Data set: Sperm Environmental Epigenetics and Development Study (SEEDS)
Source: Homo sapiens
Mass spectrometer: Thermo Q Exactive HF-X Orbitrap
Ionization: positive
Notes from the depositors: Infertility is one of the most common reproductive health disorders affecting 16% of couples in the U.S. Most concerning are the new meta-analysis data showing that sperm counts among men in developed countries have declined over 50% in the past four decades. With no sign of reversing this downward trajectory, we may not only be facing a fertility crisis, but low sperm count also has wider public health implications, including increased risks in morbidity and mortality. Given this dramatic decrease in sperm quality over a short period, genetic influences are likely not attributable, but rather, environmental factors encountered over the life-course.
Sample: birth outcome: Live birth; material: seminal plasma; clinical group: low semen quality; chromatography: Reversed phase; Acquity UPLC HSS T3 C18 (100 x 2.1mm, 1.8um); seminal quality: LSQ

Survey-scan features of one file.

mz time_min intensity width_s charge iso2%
118.9427 0.16 1.4e7 18 - -
73.0649 0.16 1.3e7 24 - -
87.0805 0.16 4.5e6 26 - -
101.0962 0.16 3.1e6 26 - -
153.9561 0.16 3.0e6 23 - -
163.9404 0.16 1.8e6 25 - -
81.0700 0.16 1.8e6 26 - -
98.9843 0.16 1.1e6 23 - -
102.9704 0.19 2.2e7 21 - -
149.9612 0.19 1.7e7 20 - -
91.0391 0.19 9.5e6 26 - -
90.9478 0.19 7.6e6 17 - -
297.0824 0.19 6.1e6 32 - -
99.0805 0.19 5.5e6 26 - -
172.9926 0.19 4.4e6 14 - -
164.9482 0.19 3.7e6 25 - -
83.0216 0.19 3.3e6 23 - -
108.9584 0.19 3.1e6 25 - -
191.9721 0.19 2.5e6 25 - -
227.9384 0.19 2.2e6 23 - -
213.9227 0.19 2.1e6 23 - -
138.9537 0.19 1.8e6 25 - -
225.0430 0.19 1.8e6 29 - -
97.0077 0.19 1.4e6 23 - -
90.9768 0.19 1.4e6 23 - -
119.1262 0.19 1.2e6 18 - -
158.9769 0.19 9.9e5 23 - -
139.9768 0.19 9.8e5 25 - -
90.0551 0.19 9.2e5 25 - -
136.9533 0.21 2.1e7 15 - -
90.0915 0.21 3.5e6 25 - -
84.0445 0.21 2.9e6 28 - -
187.0082 0.21 1.8e6 25 - -
102.0914 0.21 1.7e6 25 - -
85.0285 0.21 1.6e6 26 - -
102.0551 0.21 1.4e6 28 - -
152.9694 0.21 1.4e6 25 - -
89.0598 0.24 9.6e5 28 - -
150.9690 0.36 1.5e7 12 - -
132.9584 0.36 1.3e7 12 - -
84.9598 0.36 1.2e7 10 - -
134.9966 0.36 3.4e6 25 - -
164.9846 0.36 2.8e6 25 - -
122.9741 0.36 1.6e6 25 - -
178.9639 0.36 1.5e6 25 - -
102.1128 0.43 1.8e7 3 - -
70.0652 0.43 1.6e7 4 1 -
203.2298 0.43 1.5e7 6 - -
102.1123 0.43 1.0e7 5 - -
103.1153 0.43 7.2e6 6 - -
102.1800 0.43 6.8e6 5 - -
102.1069 0.43 5.9e6 5 - -
165.1311 0.43 3.6e6 6 - -
159.1311 0.43 2.9e6 6 - -
203.1687 0.43 2.6e6 5 - -
93.5850 0.43 2.5e6 4 - -
129.1274 0.43 1.2e6 9 - -
365.2757 0.44 2.5e7 5 1 -
103.1186 0.44 2.3e7 6 - -
203.2166 0.44 1.4e7 5 - -
203.2317 0.44 6.2e6 6 - -
129.1416 0.44 6.0e6 6 - -
138.1259 0.44 5.8e6 6 - -
112.1139 0.44 5.3e6 6 - -
146.1680 0.44 4.2e6 7 - -
303.1475 0.44 3.7e6 4 - -
249.1626 0.44 3.6e6 6 - -
129.1488 0.44 2.4e6 5 - -
153.1311 0.44 2.3e6 4 - -
71.5715 0.44 2.1e6 5 - -
347.2651 0.44 2.1e6 6 - -
75.0917 0.44 2.1e6 5 - -
146.1774 0.44 2.1e6 5 - -
129.1656 0.44 1.3e6 5 - -
112.1036 0.44 1.1e6 5 - -
158.0812 0.44 1.1e6 5 - -
241.2386 0.46 8.7e6 7 - -
172.1809 0.46 5.9e6 6 - -
158.1653 0.46 5.8e6 7 - -
159.6287 0.46 5.5e6 5 - -
176.0918 0.46 4.7e6 6 - -
80.0879 0.46 4.5e6 6 - -
86.0964 0.46 4.5e6 8 - -
82.0651 0.46 4.0e6 5 - -
211.1547 0.46 3.2e6 6 - -
101.1074 0.46 2.9e6 6 - -
94.6021 0.46 2.1e6 5 - -
275.2440 0.46 2.0e6 4 - -
83.0855 0.46 1.4e6 6 - -
305.1482 0.46 1.3e6 4 - -
113.1074 0.46 1.2e6 4 - -
186.1966 0.48 2.9e7 6 1 -
70.0652 0.48 1.6e7 6 - -
98.0965 0.48 7.7e6 8 - -
110.0965 0.48 6.6e6 6 - -
259.2492 0.48 6.0e6 9 - -
168.1363 0.48 2.7e6 6 - -
155.1544 0.48 2.1e6 5 - -
315.1375 0.50 1.9e7 5 - -
265.1364 0.50 1.8e7 5 - -
267.1333 0.50 9.6e6 5 - -
147.1623 0.50 8.6e6 8 - -
273.1954 0.50 7.8e6 3 - -
269.1320 0.50 7.4e6 5 - -
215.2230 0.50 3.2e6 6 - -
139.1336 0.50 3.0e6 6 - -
165.6231 0.50 2.3e6 6 - -
240.1573 0.50 2.2e6 6 - -
231.2180 0.50 1.7e6 6 - -
166.6365 0.51 1.9e7 6 2 -
109.5969 0.51 7.8e6 5 - -
101.5995 0.51 4.8e6 4 - -
214.1400 0.51 4.5e6 4 - -
172.1319 0.51 4.2e6 5 - -
174.9915 0.51 3.7e6 4 - -
145.6074 0.51 3.2e6 5 - -
308.2178 0.51 2.7e6 6 - -
146.9444 0.53 2.9e7 5 1 71
160.9600 0.53 2.7e7 5 1 64
217.9514 0.53 2.7e7 4 1 -
138.9915 0.53 2.7e7 5 - -
258.9277 0.53 2.6e7 4 - -
238.8841 0.53 2.5e7 4 - -
133.9991 0.53 2.5e7 4 1 -
258.8915 0.53 2.5e7 4 - -
242.9142 0.53 2.5e7 4 - -
124.9739 0.53 2.0e7 4 - -
88.9526 0.53 2.0e7 4 - -
128.9338 0.53 2.0e7 6 - -
89.9625 0.53 1.9e7 4 - -
161.0122 0.53 1.9e7 5 - -
344.8753 0.53 1.8e7 5 - -
260.8904 0.53 1.8e7 4 - -
165.0245 0.53 1.7e7 4 - -
145.0347 0.53 1.7e7 4 - -
328.8977 0.53 1.6e7 5 - -
244.9128 0.53 1.4e7 4 - -
130.9327 0.53 1.4e7 6 - -
260.9247 0.53 1.3e7 4 - -
240.8810 0.53 1.3e7 4 - -
458.8559 0.53 1.2e7 4 - -
167.1285 0.53 1.2e7 4 2 -
172.9788 0.53 1.2e7 5 - -
248.9767 0.53 1.1e7 4 - -
250.9388 0.53 1.0e7 4 - -
254.9327 0.53 1.0e7 4 - -
246.9438 0.53 1.0e7 4 - -
85.9631 0.53 9.8e6 5 - -
184.1809 0.53 8.9e6 4 - -
144.9810 0.53 8.9e6 4 - -
442.8782 0.53 8.7e6 4 - -
346.9084 0.53 8.6e6 5 - -
144.9922 0.53 8.6e6 4 - -
84.9613 0.53 8.4e6 3 - -
242.8798 0.53 8.2e6 4 - -
127.1231 0.53 7.9e6 8 - -
474.8335 0.53 7.8e6 4 - -
262.9233 0.53 7.6e6 4 - -
362.8859 0.53 7.4e6 4 - -
145.0173 0.53 7.2e6 4 - -
270.9102 0.53 7.0e6 4 - -
107.9730 0.53 7.0e6 4 - -
176.9708 0.53 6.6e6 4 - -
274.9054 0.53 6.5e6 3 - -
174.9757 0.53 6.4e6 6 - -
172.9424 0.53 6.2e6 5 - -
220.2020 0.53 5.9e6 5 - -
256.9297 0.53 5.8e6 4 - -
128.1071 0.53 5.5e6 4 - -
98.9419 0.53 5.4e6 5 - -
112.9576 0.53 5.3e6 4 - -
284.9253 0.53 5.2e6 4 - -
71.9519 0.53 5.1e6 4 - -
152.9687 0.53 5.1e6 4 - -
274.9403 0.53 5.0e6 3 - -
91.0241 0.53 4.8e6 5 - -
77.0084 0.53 4.8e6 4 - -
143.0913 0.53 4.7e6 5 - -
330.9308 0.53 4.6e6 4 - -
134.9581 0.53 4.6e6 4 - -
220.9435 0.53 4.6e6 4 - -
103.9781 0.53 4.5e6 4 - -
572.8362 0.53 4.3e6 6 - -
176.9744 0.53 4.1e6 6 - -
154.9318 0.53 4.1e6 4 - -
161.0295 0.53 4.1e6 5 - -
261.9254 0.53 4.0e6 3 - -
272.9072 0.53 4.0e6 4 - -
110.9603 0.53 3.8e6 4 - -
236.9210 0.53 3.8e6 4 - -
186.9580 0.53 3.6e6 5 - -
70.9798 0.53 3.6e6 5 - -
324.8694 0.53 3.6e6 4 - -
284.1715 0.53 3.4e6 4 - -
588.8143 0.53 3.2e6 4 - -
181.0020 0.53 3.2e6 5 - -
302.9360 0.53 2.8e6 4 - -
197.1208 0.53 2.8e6 6 - -
286.9586 0.53 2.7e6 4 - -
342.8800 0.53 2.7e6 4 - -
188.9551 0.53 2.2e6 4 - -
74.9754 0.53 2.1e6 5 - -
96.9627 0.53 1.5e6 6 - -
204.1343 0.55 2.1e7 4 - -
243.1088 0.55 1.6e7 4 - -
261.1556 0.55 9.8e6 4 - -
129.1024 0.55 8.3e6 4 - -
275.1712 0.55 5.3e6 3 - -
333.2495 0.55 5.3e6 4 - -
262.1396 0.55 4.9e6 8 - -
120.9837 0.55 3.9e6 5 - -
218.1863 0.55 3.3e6 5 - -
272.9437 0.56 1.0e7 6 - -
133.0973 0.56 4.3e6 4 - -
234.2176 0.56 3.5e6 5 - -
159.1492 0.56 2.8e6 4 - -
168.1472 0.57 6.2e6 4 - -
241.1789 0.59 1.8e7 4 - -
279.2543 0.59 6.0e6 4 - -
159.9671 0.59 1.9e6 5 - -
116.0707 0.61 9.3e6 4 - -
275.1712 0.62 6.3e6 3 - -
88.0757 0.62 4.0e6 4 - -
203.1027 0.64 1.1e7 3 - -
138.5815 0.64 7.9e6 4 - -
88.0394 0.64 6.9e6 4 - -
285.1193 0.64 6.2e6 4 - -
85.0478 0.65 2.1e7 3 - -
149.0576 0.65 1.6e7 3 - -
163.1095 0.65 1.2e7 5 - -
103.0583 0.65 1.1e7 3 - -
102.0914 0.65 9.4e6 3 - -
170.0424 0.65 8.8e6 3 - -
131.0340 0.65 8.5e6 3 - -
86.0965 0.65 7.0e6 3 - -
216.0632 0.65 6.3e6 3 - -
234.1084 0.65 4.4e6 3 - -
243.1087 0.65 2.7e6 4 - -
259.1279 0.65 1.4e6 4 - -
490.1769 0.67 2.5e7 3 - -
191.0663 0.67 1.2e7 3 - -
119.0897 0.67 1.2e7 3 - -
170.0449 0.67 9.5e6 3 - -
342.1405 0.67 4.8e6 3 - -
159.0765 0.67 4.2e6 3 - -
196.0948 0.67 3.0e6 3 - -
257.0731 0.67 2.8e6 3 - -
109.0285 0.68 2.5e7 4 - -
129.0660 0.68 2.3e7 2 - -
129.0548 0.68 2.0e7 3 - -
511.1638 0.68 1.7e7 4 - -
115.0389 0.68 1.6e7 3 - -
128.0424 0.68 1.6e7 2 - -
292.1138 0.68 1.4e7 2 - -
187.0715 0.68 1.4e7 3 - -
165.0759 0.68 1.2e7 3 - -
146.0813 0.68 1.1e7 31 - -
87.0441 0.68 1.0e7 4 - -
223.0601 0.68 1.0e7 2 - -
81.0336 0.68 9.2e6 6 - -
111.0442 0.68 9.2e6 3 - -
147.0654 0.68 8.8e6 3 - -
260.0530 0.68 7.1e6 3 - -
247.0577 0.68 7.0e6 2 - -
159.0653 0.68 6.1e6 2 - -
101.0234 0.68 5.8e6 3 - -
180.0867 0.68 5.7e6 3 - -
243.0265 0.68 5.5e6 3 - -
155.0105 0.68 5.4e6 3 - -
241.0707 0.68 5.2e6 2 - -
83.0492 0.68 5.1e6 3 - -
259.0812 0.68 4.2e6 2 - -
218.0660 0.68 3.9e6 3 - -
261.0370 0.68 3.8e6 2 - -
73.0285 0.68 3.7e6 3 - -
151.0391 0.68 3.4e6 2 - -
241.0819 0.68 3.3e6 2 - -
173.0211 0.68 2.7e6 3 - -
367.1772 0.68 2.5e6 3 - -
71.0492 0.68 2.3e6 3 - -
256.1021 0.68 1.9e6 4 - -
218.1135 0.68 1.3e6 11 - -
163.0602 0.69 1.9e7 3 - -
134.0811 0.69 1.6e7 3 - -
117.0547 0.69 8.3e6 4 - -
119.0340 0.69 6.5e6 4 - -
112.9999 0.69 6.3e6 4 - -
319.1247 0.69 4.5e6 3 - -
178.0711 0.69 4.1e6 3 - -
132.0648 0.69 3.4e6 4 - -
105.0547 0.69 2.8e6 5 - -
215.2231 0.69 2.4e6 11 - -
133.0496 0.69 2.4e6 8 - -
309.1290 0.69 2.1e6 3 - -
87.0798 0.69 1.7e6 3 - -
149.0446 0.69 1.5e6 8 - -
127.0502 0.69 1.4e6 3 - -
80.0495 0.69 1.3e6 11 - -
82.0652 0.69 1.2e6 19 - -
310.1131 0.71 7.6e6 4 - -
76.0394 0.71 6.8e6 18 - -
157.0609 0.71 5.7e6 4 - -
141.0659 0.71 5.6e6 8 - -
75.0441 0.71 4.2e6 4 - -
93.0547 0.71 4.0e6 3 - -
221.1648 0.71 2.1e6 4 - -
89.0597 0.71 1.4e6 13 - -
281.0510 0.71 1.2e6 75 - -
267.1190 0.72 1.6e7 4 - -
302.0982 0.72 1.5e7 4 - -
390.1619 0.72 1.3e7 4 - -
512.1978 0.72 1.1e7 4 - -
237.1597 0.72 9.7e6 5 - -
162.0762 0.72 8.9e6 4 - -
125.1075 0.72 6.6e6 4 - -
227.0663 0.72 4.3e6 4 - -
90.0914 0.72 3.0e6 18 - -
173.0421 0.72 2.4e6 6 - -
284.0869 0.72 2.2e6 7 - -
284.0433 0.72 1.7e6 8 - -
96.0444 0.74 2.3e7 6 - -
287.2440 0.74 2.1e7 3 - -
168.0656 0.74 2.1e7 5 - -
546.2034 0.74 1.9e7 3 - -
333.1403 0.74 1.5e7 3 - -
263.0873 0.74 1.5e7 4 - -
139.0584 0.74 1.3e7 3 - -
144.1258 0.74 1.0e7 3 - -
98.0601 0.74 8.4e6 4 - -
100.0757 0.74 8.1e6 3 - -
114.0551 0.74 3.8e6 13 - -
140.0707 0.74 3.2e6 7 - -
341.1554 0.74 2.9e6 3 - -
245.0769 0.74 2.8e6 5 - -
108.0444 0.74 2.7e6 5 - -
171.1492 0.74 2.6e6 3 - -
89.0730 0.74 2.5e6 5 - -
143.0339 0.74 2.2e6 5 - -
110.0601 0.74 2.2e6 8 - -
376.1462 0.74 1.4e6 5 - -
244.1292 0.75 1.5e7 3 - -
394.5305 0.75 1.5e7 2 - -
171.0765 0.75 1.2e7 2 - -
246.1084 0.75 3.0e6 3 - -
282.1183 0.75 2.9e6 4 - -
156.0657 0.75 1.4e6 8 - -
384.1499 0.77 2.5e7 2 1 -
418.1933 0.77 2.4e7 3 - -
335.0946 0.77 2.3e7 3 1 -
295.1022 0.77 1.7e7 3 - -
530.2085 0.77 1.3e7 2 - -
272.1716 0.77 1.3e7 3 - -
338.8247 0.77 1.2e7 2 - -
238.0380 0.77 8.7e6 2 - -
552.1904 0.77 7.8e6 2 1 -
454.1556 0.77 4.9e6 5 - -
189.1235 0.77 3.3e6 3 - -
370.1721 0.78 2.5e7 3 1 -
217.1057 0.78 2.5e7 3 - -
158.0813 0.78 2.5e7 6 - -
292.1025 0.78 2.4e7 6 1 -
176.1282 0.78 2.3e7 2 - -
130.0864 0.78 1.4e7 6 - -
188.1282 0.78 1.4e7 3 - -
216.6263 0.78 1.2e7 3 - -
505.1891 0.78 1.1e7 3 - -
175.1078 0.78 7.4e6 3 - -
249.1158 0.78 7.0e6 3 - -
385.6567 0.78 6.8e6 3 - -
364.1683 0.78 6.4e6 3 3 -
159.0766 0.78 6.1e6 3 - -
304.1614 0.78 5.9e6 3 - -
258.6242 0.78 5.6e6 3 - -
628.2689 0.78 5.3e6 5 - -
278.8031 0.78 5.0e6 5 - -
129.1024 0.78 4.9e6 4 - -
176.1031 0.78 4.7e6 3 - -
121.0285 0.78 4.5e6 6 - -
249.1633 0.78 4.4e6 3 - -
259.1422 0.78 4.4e6 4 - -
278.1532 0.78 4.4e6 3 - -
363.1510 0.78 4.2e6 3 - -
332.6483 0.78 3.9e6 3 - -
160.1293 0.78 3.9e6 3 - -
359.1196 0.78 3.6e6 3 - -
405.1616 0.78 3.5e6 3 - -
406.1320 0.78 3.5e6 4 - -
240.1342 0.78 3.0e6 3 - -
665.2932 0.78 2.8e6 5 - -
206.1023 0.78 2.6e6 5 - -
656.2014 0.78 2.6e6 5 - -
219.1339 0.78 2.5e6 6 - -
256.0814 0.78 2.4e6 5 - -
187.1077 0.78 2.4e6 3 - -
112.0758 0.78 2.2e6 5 - -
197.0445 0.78 2.0e6 5 - -
174.1126 0.78 2.0e6 3 - -
110.0237 0.78 1.7e6 6 - -
185.0395 0.78 1.7e6 3 - -
72.0799 0.78 1.4e6 15 - -
